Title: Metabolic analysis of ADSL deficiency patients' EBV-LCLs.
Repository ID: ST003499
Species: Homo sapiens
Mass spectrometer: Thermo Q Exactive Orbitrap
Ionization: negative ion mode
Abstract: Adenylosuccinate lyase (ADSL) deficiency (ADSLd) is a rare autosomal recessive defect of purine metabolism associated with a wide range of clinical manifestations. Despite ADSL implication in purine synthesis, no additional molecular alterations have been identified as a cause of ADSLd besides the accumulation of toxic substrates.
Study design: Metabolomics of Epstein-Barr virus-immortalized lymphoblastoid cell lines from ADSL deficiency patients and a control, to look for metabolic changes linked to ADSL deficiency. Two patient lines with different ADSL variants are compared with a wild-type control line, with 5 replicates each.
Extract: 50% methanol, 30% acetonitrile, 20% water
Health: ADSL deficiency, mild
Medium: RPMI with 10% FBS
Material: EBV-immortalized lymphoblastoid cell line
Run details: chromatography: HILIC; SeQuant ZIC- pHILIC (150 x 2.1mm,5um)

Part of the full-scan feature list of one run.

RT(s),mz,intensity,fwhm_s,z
103,146.908,4.9e4,7,-
104,91.040,3.2e5,179,-
104,116.035,1.1e5,45,-
104,220.083,9.0e4,19,-
104,196.867,8.2e4,14,-
104,307.265,6.1e4,26,-
104,113.036,6.1e4,34,-
106,125.900,3.2e5,17,-
106,161.046,2.5e5,22,-
106,94.993,1.1e5,15,-
106,194.869,7.2e4,19,-
106,216.088,5.7e4,15,-
106,103.060,5.0e4,17,-
106,177.041,4.7e4,7,-
106,140.986,4.6e4,9,-
106,326.188,4.4e4,6,-
107,147.030,3.5e5,20,-
107,144.067,1.0e5,29,-
107,171.848,1.0e5,24,-
107,374.171,6.3e4,16,-
107,83.036,4.8e4,15,-
108,492.181,1.1e5,21,-
108,120.046,7.1e4,31,-
108,134.961,6.8e4,15,-
108,140.035,6.7e4,15,-
108,114.937,5.0e4,10,-
108,412.219,4.7e4,12,-
109,125.900,2.9e5,7,-
109,156.943,1.4e5,29,-
109,134.865,1.3e5,27,-
109,179.056,8.1e4,37,-
109,192.034,8.1e4,9,-
109,96.960,6.1e4,26,-
109,374.277,5.5e4,7,-
109,832.610,4.5e4,9,-
111,180.813,1.0e5,17,-
111,136.863,6.3e4,15,-
111,84.991,6.1e4,29,-
111,456.170,5.0e4,14,-
112,190.072,1.3e5,17,-
112,118.051,1.1e5,26,-
112,544.351,7.4e4,20,-
112,102.020,4.9e4,16,-
113,103.015,6.1e4,14,-
113,222.915,5.1e4,14,-
114,82.030,7.2e4,25,-
114,193.087,4.7e4,5,-
116,480.310,7.0e4,12,-
116,860.608,6.4e4,17,-
117,374.236,3.6e5,9,-
117,141.924,6.2e4,16,-
117,242.176,4.8e4,9,-
118,75.005,4.0e5,16,-
118,75.001,2.4e5,5,-
118,125.900,1.9e5,12,-
118,76.988,6.9e4,16,-
118,127.051,5.9e4,11,-
118,213.114,5.2e4,19,-
119,73.030,5.8e5,77,-
119,190.016,7.6e4,24,-
119,873.672,6.7e4,35,-
119,335.088,6.7e4,19,-
119,99.082,5.3e4,12,-
119,556.326,5.1e4,11,-
119,221.155,4.8e4,20,-
121,249.171,1.1e5,46,-
121,104.987,9.4e4,11,-
121,371.067,6.1e4,21,-
122,98.949,7.5e4,6,-
122,99.020,6.8e4,21,-
122,254.104,6.1e4,16,-
123,171.031,8.2e4,30,-
123,290.988,6.3e4,39,-
124,767.545,1.2e5,12,-
124,188.986,9.0e4,7,-
124,197.082,9.0e4,6,-
124,208.098,6.2e4,15,-
124,235.122,6.0e4,15,-
126,219.164,1.4e5,31,-
126,305.249,9.1e4,54,-
126,187.007,6.6e4,11,-
127,103.999,5.7e5,36,-
127,214.071,7.4e4,7,-
127,264.161,7.1e4,56,-
127,298.047,6.6e4,11,-
127,219.087,5.3e4,9,-
128,116.044,4.9e4,15,-
129,221.150,1.1e5,50,-
129,328.156,1.1e5,15,-
129,124.002,9.5e4,41,-
129,128.072,6.4e4,16,-
129,186.077,6.0e4,20,-
129,217.108,5.6e4,16,-
129,332.004,5.2e4,11,-
131,75.015,3.5e5,11,-
131,307.167,1.9e5,47,-
131,386.183,1.1e5,25,-
131,139.976,7.9e4,32,-
131,126.056,7.6e4,17,-
131,313.079,6.9e4,30,-
131,342.135,6.4e4,14,-
131,255.124,5.6e4,34,-
131,198.023,5.2e4,15,-
132,75.002,4.3e5,5,-
132,202.109,3.4e5,14,-
132,136.863,8.3e4,11,-
132,236.093,6.8e4,7,-
132,259.119,6.6e4,10,-
132,309.172,6.4e4,11,-
132,273.135,6.3e4,7,-
133,219.187,1.4e5,88,-
133,260.129,1.1e5,17,-
133,315.058,7.4e4,14,-
133,127.015,6.1e4,16,-
134,125.900,3.1e5,21,-
134,194.869,2.3e5,48,-
134,196.867,2.1e5,46,-
134,132.929,1.7e5,9,-
134,75.027,1.6e5,15,-
134,114.902,1.2e5,5,-
134,216.831,9.4e4,9,-
134,217.083,8.4e4,16,-
134,198.865,8.0e4,6,-
134,130.059,7.7e4,14,-
134,233.103,6.0e4,11,-
136,221.118,2.1e5,73,-
136,134.865,1.5e5,17,-
136,222.765,9.1e4,10,-
136,113.036,7.8e4,14,-
136,245.067,6.3e4,7,-
136,127.051,6.2e4,10,-
136,155.035,5.2e4,12,-
137,73.030,5.1e5,19,-
137,105.936,4.3e5,16,-
137,203.834,1.2e5,15,-
137,259.083,8.7e4,6,-
137,223.798,6.6e4,10,-
138,75.002,5.0e5,14,-
138,176.039,1.5e5,20,-
138,108.022,1.1e5,10,-
138,312.012,1.0e5,15,-
138,251.148,9.1e4,19,-
138,224.763,7.7e4,11,-
138,97.030,7.1e4,14,-
138,377.983,6.5e4,12,-
138,139.007,6.3e4,4,-
138,162.903,6.2e4,15,-
139,108.996,5.6e5,24,-
139,170.997,5.6e5,54,-
139,192.067,3.0e5,9,-
139,178.051,2.9e5,10,-
139,231.087,1.5e5,10,-
139,205.832,1.4e5,72,-
139,71.012,1.3e5,31,-
139,353.049,1.2e5,10,-
139,219.184,1.2e5,63,-
139,173.957,1.2e5,20,-
139,186.114,1.2e5,4,-
139,219.107,1.1e5,7,-
139,158.082,9.2e4,9,-
139,171.012,9.0e4,7,-
139,146.046,7.5e4,6,-
141,228.932,4.4e5,30,-
141,400.868,1.8e5,14,-
141,115.001,1.8e5,27,-
141,232.925,1.2e5,19,-
141,191.083,7.1e4,9,-
141,105.038,6.3e4,19,-
142,294.904,2.9e5,16,-
142,334.897,2.5e5,17,-
142,154.947,2.1e5,15,-
142,174.955,8.6e4,10,-
142,268.925,8.4e4,10,-
142,186.974,7.7e4,11,-
142,272.922,7.0e4,14,-
142,219.207,6.6e4,19,-
142,160.949,6.5e4,12,-
143,194.906,5.7e5,22,-
143,105.936,4.8e5,52,-
143,75.014,2.4e5,5,-
143,75.027,1.3e5,9,-
143,295.228,7.7e4,7,-
143,319.156,5.9e4,25,-
144,75.012,2.9e5,12,-
144,75.016,2.6e5,4,-
144,166.957,2.3e5,110,-
144,75.018,1.0e5,10,-
144,312.915,8.7e4,21,-
144,235.954,6.0e4,12,-
144,163.113,5.6e4,10,-
144,99.020,5.6e4,14,-
146,122.968,2.2e5,123,-
146,75.027,1.4e5,11,-
146,117.929,1.0e5,49,-
146,244.171,9.5e4,9,-
146,120.067,9.3e4,11,-
146,83.036,6.8e4,11,-
146,99.082,6.1e4,14,-
146,87.020,4.9e4,6,-
147,77.015,8.5e4,6,-
147,114.934,6.3e4,26,-
147,313.079,5.7e4,6,-
148,73.030,5.7e5,8,-
148,134.061,2.2e5,254,-
148,195.906,9.6e4,16,-
148,280.983,8.6e4,8,-
148,72.009,6.5e4,51,-
148,146.966,5.7e4,6,-
148,198.023,5.6e4,9,-
149,444.200,1.3e5,11,-
149,305.176,1.1e5,13,-
149,788.547,1.0e5,15,-
149,268.740,8.0e4,15,-
149,266.741,7.4e4,28,-
149,204.913,5.7e4,29,-
149,200.174,5.1e4,30,-
149,221.155,5.1e4,6,-
149,185.996,5.1e4,8,-
151,93.009,3.0e5,473,-
151,199.007,2.3e5,15,-
151,279.233,2.3e5,36,-
151,193.087,1.1e5,12,-
151,109.041,1.1e5,36,-
151,348.870,8.4e4,8,-
151,328.156,8.3e4,15,-
151,146.926,7.4e4,6,-
151,673.482,7.2e4,14,-
151,887.567,6.5e4,9,-
152,132.929,4.0e5,10,-
152,763.562,3.5e5,10,1
152,76.970,3.1e5,88,-
152,164.083,2.3e5,15,-
152,381.204,1.8e5,11,-
152,177.092,1.6e5,44,-
152,793.545,1.5e5,10,-
152,74.991,1.4e5,69,-
152,219.164,1.3e5,26,-
152,716.524,1.0e5,9,-
152,267.160,6.9e4,15,-
152,92.996,6.7e4,48,-
153,141.067,5.4e5,11,-
153,116.935,4.1e5,7,-
153,214.833,3.8e5,11,1
153,212.835,3.6e5,11,-
153,248.080,3.2e5,5,-
153,152.072,2.6e5,10,-
153,242.176,2.0e5,6,-
153,386.183,1.7e5,11,-
153,860.612,1.7e5,6,-
153,262.145,1.6e5,34,-
153,110.025,1.5e5,25,-
153,149.061,1.4e5,10,-
153,337.907,1.3e5,16,-
153,330.172,1.3e5,11,-
153,183.077,1.3e5,19,-
153,193.051,1.2e5,11,-
153,203.869,1.1e5,6,-
153,325.156,1.0e5,15,-
153,135.971,9.7e4,14,-
153,342.135,8.8e4,9,-
153,254.104,8.8e4,14,-
153,210.114,8.1e4,9,-
153,349.166,7.3e4,9,-
154,238.109,5.7e5,12,1
154,171.066,5.6e5,7,-
154,436.284,4.7e5,5,-
154,199.061,4.7e5,6,-
154,213.077,4.6e5,7,-
154,556.326,4.4e5,4,-
154,241.073,3.9e5,6,-
154,125.900,3.8e5,17,-
154,236.093,3.5e5,5,-
154,260.129,3.3e5,7,-
154,223.109,2.9e5,6,-
154,464.315,2.3e5,6,-
154,227.093,2.2e5,10,-
154,199.098,2.1e5,7,-
154,269.103,1.9e5,10,-
154,241.108,1.6e5,6,-
154,397.199,1.6e5,5,-
154,478.294,1.6e5,5,-
154,197.082,1.6e5,9,-
154,127.897,1.5e5,53,-
154,211.061,1.5e5,6,-
154,315.146,1.5e5,5,-
154,211.098,1.4e5,6,-
154,299.150,1.4e5,6,-
154,297.135,1.4e5,9,-
154,225.077,1.4e5,10,-
154,281.140,1.3e5,10,-
154,285.135,1.3e5,6,-
154,271.119,1.3e5,7,-
154,301.130,1.3e5,9,-
154,255.088,1.3e5,9,-
154,283.155,1.2e5,14,-
154,313.130,1.2e5,9,-
154,165.056,1.1e5,9,-
154,279.124,1.1e5,5,-
154,255.124,1.1e5,6,-
154,269.140,1.0e5,9,-
154,300.120,1.0e5,7,-
154,125.061,1.0e5,9,-
154,214.071,9.9e4,20,-
154,238.122,9.7e4,9,-
154,295.119,9.7e4,12,-
154,227.129,9.5e4,11,-
154,351.146,9.2e4,9,-
154,287.114,8.7e4,10,-
154,311.114,8.5e4,6,-
154,221.800,8.4e4,15,-
154,139.076,8.2e4,15,-
154,325.129,7.8e4,7,-
154,337.166,7.6e4,10,-
154,339.904,7.2e4,12,-
154,118.005,6.9e4,55,-
154,195.066,6.8e4,11,-
154,127.015,6.3e4,19,-
154,108.046,6.1e4,33,-
156,143.071,6.0e5,24,-
156,188.093,5.8e5,7,-
156,156.067,5.0e5,6,-
156,123.057,4.9e5,6,-
156,599.321,4.8e5,5,-
156,215.093,4.8e5,5,-
156,231.088,4.5e5,5,-
156,127.040,4.4e5,6,-
156,143.035,4.1e5,6,-
156,187.061,4.1e5,6,-
156,226.552,4.0e5,5,-
156,245.103,3.9e5,6,-
156,201.077,3.6e5,5,-
156,158.082,3.4e5,5,-
156,170.082,3.4e5,6,-
156,226.109,3.3e5,5,-
156,145.051,3.0e5,9,-
156,217.072,2.8e5,5,-
156,99.045,2.8e5,12,-
156,185.046,2.6e5,6,-
156,243.087,2.4e5,5,-
156,146.908,2.4e5,4,-
156,99.009,2.4e5,6,-
156,203.056,2.3e5,5,-
156,159.066,2.2e5,14,-
156,233.103,2.2e5,4,-
156,155.035,2.2e5,6,-
156,131.071,2.1e5,19,-
156,612.370,2.1e5,4,-
156,131.035,2.0e5,6,-
156,133.087,1.9e5,6,-
156,186.077,1.9e5,7,-
156,229.109,1.8e5,5,-
156,183.066,1.7e5,6,-
156,325.166,1.7e5,5,-
156,111.045,1.7e5,9,-
156,184.061,1.6e5,9,-
156,219.088,1.6e5,7,-
156,224.093,1.6e5,6,-
156,247.119,1.6e5,5,-
156,229.072,1.6e5,7,-
156,181.062,1.6e5,4,-
156,141.056,1.6e5,9,-
156,283.119,1.5e5,7,-
156,203.093,1.5e5,6,-
156,189.077,1.5e5,6,-
156,257.103,1.4e5,10,-
156,217.108,1.3e5,5,-
156,215.056,1.3e5,10,-
156,267.124,1.3e5,7,-
156,154.051,1.3e5,9,-
156,169.051,1.2e5,9,-
156,299.114,1.2e5,5,-
156,198.077,1.2e5,4,-
156,150.056,1.2e5,13,-
156,196.098,1.1e5,49,-
156,273.098,1.1e5,5,-
156,125.025,1.1e5,11,-
156,242.104,1.1e5,5,-
156,209.082,1.1e5,7,-
156,317.125,1.1e5,4,-
156,159.103,1.0e5,6,-
156,126.056,1.0e5,6,-
156,153.056,1.0e5,7,-
156,253.108,1.0e5,11,-
156,259.082,1.0e5,6,-
156,123.045,1.0e5,10,-
156,139.040,9.9e4,7,-
156,207.087,9.7e4,5,-
156,355.140,9.5e4,6,-
156,201.113,9.2e4,7,-
156,145.087,8.9e4,11,-
156,271.083,8.5e4,5,-
156,285.098,8.3e4,6,-
156,109.030,7.4e4,34,-
156,151.076,7.4e4,29,-
156,167.035,7.4e4,6,-
156,240.088,7.3e4,7,-
156,189.041,7.3e4,10,-
157,454.112,5.9e5,5,-
157,99.057,4.7e5,6,-
157,470.255,4.5e5,6,2
